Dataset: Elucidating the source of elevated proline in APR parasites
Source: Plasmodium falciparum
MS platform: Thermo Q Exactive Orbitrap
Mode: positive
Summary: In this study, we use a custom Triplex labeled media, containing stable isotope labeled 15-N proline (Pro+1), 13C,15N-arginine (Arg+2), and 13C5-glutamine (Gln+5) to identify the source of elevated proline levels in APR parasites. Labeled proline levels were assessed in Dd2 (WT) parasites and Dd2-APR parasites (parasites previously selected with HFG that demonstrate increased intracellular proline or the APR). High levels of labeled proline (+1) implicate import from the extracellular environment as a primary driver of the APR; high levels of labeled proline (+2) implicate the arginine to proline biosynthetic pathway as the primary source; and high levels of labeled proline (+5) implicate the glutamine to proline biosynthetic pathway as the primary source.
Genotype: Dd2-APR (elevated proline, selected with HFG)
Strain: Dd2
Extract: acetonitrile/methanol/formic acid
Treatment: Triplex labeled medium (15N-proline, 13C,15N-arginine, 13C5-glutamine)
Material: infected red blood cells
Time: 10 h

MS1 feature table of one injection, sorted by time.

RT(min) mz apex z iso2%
2.81 728.135 3.3e5 - -
2.81 74.237 1.5e5 - -
2.81 636.165 3.4e5 - -
2.81 72.682 1.7e5 - -
2.83 608.825 1.7e5 - -
2.83 74.352 1.1e6 - -
2.83 717.138 3.1e5 - -
2.83 70.240 2.5e5 - -
2.83 617.015 1.5e5 - -
2.84 627.247 3.5e5 - -
2.84 74.125 1.9e5 - -
2.85 664.162 3.1e5 - -
2.85 655.134 2.9e5 - -
2.85 616.110 2.4e5 - -
2.85 677.169 5.2e5 - -
2.85 70.240 2.7e5 - -
2.85 713.145 2.2e5 1 -
2.85 628.250 1.7e5 - -
2.85 683.135 3.0e5 - -
2.85 698.121 1.6e5 - -
2.86 734.145 2.0e5 1 48
2.86 72.682 1.5e5 - -
2.87 74.351 3.4e5 - -
2.87 77.038 2.5e5 - -
2.87 643.242 2.0e5 1 -
2.87 712.138 1.6e5 - -
2.88 74.125 2.3e5 - -
2.88 74.352 1.1e6 - -
2.88 72.460 4.9e5 - -
2.88 74.574 3.3e5 - -
2.88 70.240 3.2e5 - -
2.88 584.260 1.6e5 - -
2.89 706.075 3.2e5 1 44
2.89 655.133 2.2e5 - -
2.90 682.128 3.4e5 - -
2.90 113.964 2.1e5 - -
2.91 77.038 2.5e5 - -
2.91 139.988 9.2e5 - -
2.91 634.178 8.1e5 - -
2.91 74.574 2.3e5 - -
2.91 616.245 1.7e5 1 -
2.92 462.350 6.9e5 - -
2.92 687.174 6.6e5 - -
2.92 630.178 6.3e5 - -
2.92 617.222 1.6e5 - -
2.93 676.133 2.9e5 - -
2.93 72.460 3.7e5 - -
2.93 702.108 1.9e5 - -
2.93 690.134 1.8e5 1 40
2.93 703.140 5.6e5 1 47
2.93 583.256 4.1e5 - -
2.93 70.240 3.5e5 - -
2.93 74.125 2.7e5 - -
2.93 688.114 2.7e5 1 -
2.93 648.144 1.8e5 - -
2.94 675.138 3.2e5 - -
2.94 688.177 2.8e5 - -
2.94 616.012 2.2e5 - -
2.96 72.460 2.7e5 - -
2.96 629.169 2.2e5 - -
2.96 701.103 1.7e5 - -
2.97 616.580 2.1e5 - -
2.98 650.138 1.1e6 - -
2.98 140.107 4.9e5 - -
2.98 686.116 4.1e5 - -
2.98 665.145 3.8e5 - -
2.98 70.240 3.2e5 - -
2.98 223.989 2.4e5 - -
2.98 664.137 2.3e5 - -
2.99 118.065 1.0e6 - -
3.00 127.050 3.5e5 - -
3.00 267.098 3.2e5 - -
3.01 110.020 8.3e5 - -
3.02 112.018 4.2e5 - -
3.02 108.518 1.7e5 - -
3.02 120.026 1.6e5 - -
3.02 419.184 1.6e5 - -
3.05 120.045 4.3e5 - -
3.06 462.351 6.4e5 - -
3.06 464.347 1.9e5 - -
3.08 220.118 6.1e5 1 -
3.10 113.035 1.1e6 1 -
3.10 84.044 1.6e5 - -
3.15 152.071 2.4e5 - -
3.16 77.038 2.4e5 - -
3.19 674.201 1.9e5 - -
3.19 669.149 5.0e5 - -
3.19 653.146 3.5e5 - -
3.19 121.966 2.1e5 - -
3.19 348.128 2.0e5 - -
3.19 664.199 1.9e5 - -
3.19 103.956 1.9e5 - -
3.21 212.165 9.5e5 - -
3.21 174.954 7.6e5 - -
3.21 213.983 4.1e5 - -
3.21 88.076 3.1e5 - -
3.21 138.996 3.0e5 - -
3.21 159.969 2.5e5 - -
3.21 170.961 1.6e5 - -
3.22 186.981 4.6e5 - -
